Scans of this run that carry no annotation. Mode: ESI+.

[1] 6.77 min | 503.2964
102.067 73
124.079 59
133.084 100
146.091 36
148.072 25
152.057 50
155.095 24
160.041 25
161.062 20
174.064 25
174.084 20
177.109 71
195.076 20
196.084 34
218.092 22
240.106 26
251.084 61
262.119 28
321.119 21
349.172 21
403.196 21
481.251 23

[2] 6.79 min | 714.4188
102.068 40
117.090 8
124.079 36
131.067 17
133.085 100
134.090 9
144.074 40
146.091 38
155.096 21
166.087 18
168.103 17
174.068 9
177.110 70
188.099 28
190.118 9
199.121 7
210.115 16
221.134 20
232.124 14
265.157 15
393.204 9
437.218 8

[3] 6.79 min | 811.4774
72.058 20
102.067 32
117.091 25
124.081 69
133.082 100
137.060 26
146.093 49
152.059 27
166.089 37
168.106 22
175.094 28
177.111 24
190.122 23
210.112 40
221.132 37
232.131 22
265.159 23
347.172 22
570.304 20
675.461 22
733.391 19
790.430 21

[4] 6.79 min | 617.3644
102.067 71
124.079 42
131.063 9
133.085 100
144.076 22
146.093 26
152.059 8
155.098 9
166.088 16
168.106 17
175.079 13
175.094 9
177.110 56
178.112 9
188.102 13
190.116 12
196.083 10
210.115 12
221.134 20
462.194 8
481.254 12
587.281 8

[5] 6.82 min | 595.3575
102.070 55
124.083 35
131.071 10
133.088 100
137.062 10
138.032 13
144.078 25
146.096 28
155.102 10
166.091 12
168.109 9
177.114 63
180.103 16
188.106 12
199.129 10
221.142 15
344.177 10
345.185 11
470.272 19
471.273 10
569.320 10
595.356 24

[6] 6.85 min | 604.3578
102.068 37
117.092 10
124.081 56
131.062 17
133.086 100
134.089 13
144.074 24
146.093 31
155.097 17
166.089 26
168.105 21
174.074 9
177.110 71
188.100 11
189.044 9
196.084 11
199.092 9
207.051 9
221.135 10
232.126 9
375.195 10
481.261 9

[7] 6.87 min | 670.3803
102.065 25
124.074 40
131.065 41
133.082 100
137.060 20
144.074 42
146.062 25
146.092 44
152.054 19
155.092 25
165.079 23
166.083 58
177.106 86
188.095 40
193.099 21
210.108 23
218.091 28
232.121 22
254.135 23
277.085 31
525.271 24
657.338 22

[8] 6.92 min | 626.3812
102.070 21
124.082 25
133.087 100
144.078 21
146.093 31
155.099 18
165.086 9
166.090 26
168.108 22
177.112 41
180.106 10
182.059 10
188.104 23
210.116 14
218.103 11
221.139 14
331.172 12
393.202 11
438.236 10
468.247 17
470.269 11
482.255 10

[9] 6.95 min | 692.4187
102.069 48
117.089 10
124.081 49
126.093 9
133.086 100
144.077 41
146.096 30
155.098 16
166.090 13
177.112 60
188.103 20
190.120 18
210.114 18
221.138 15
230.120 9
232.127 11
243.122 10
254.142 10
296.151 10
387.178 9
400.077 9
525.284 13

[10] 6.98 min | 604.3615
102.069 30
124.081 58
133.087 100
146.094 35
166.086 19
168.110 23
177.113 37
180.099 15
182.060 13
188.100 17
190.118 11
192.119 12
199.127 12
210.116 21
221.140 21
231.122 17
262.122 12
276.157 14
277.093 13
309.177 11
481.257 12
527.266 14

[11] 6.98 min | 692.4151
102.068 54
115.076 19
117.092 14
124.083 21
133.087 100
144.078 32
146.094 31
155.097 33
168.105 15
175.089 22
177.113 54
188.104 34
210.113 18
219.107 16
221.138 25
287.138 16
353.191 14
422.729 12
507.284 12
566.185 14
613.346 17
657.365 14

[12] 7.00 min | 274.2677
66.021 3
106.084 5
115.053 3
128.103 3
135.047 3
143.053 3
160.907 3
170.953 5
183.074 3
197.807 3
212.061 3
212.235 5
216.188 3
219.185 3
229.133 3
229.983 4
230.241 7
231.160 3
254.178 4
256.257 20
257.263 11
274.268 100

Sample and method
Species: Homo sapiens
Mass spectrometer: maXis
Study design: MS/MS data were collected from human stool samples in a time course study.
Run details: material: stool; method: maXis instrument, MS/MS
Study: Human Stool Study from Human Stool
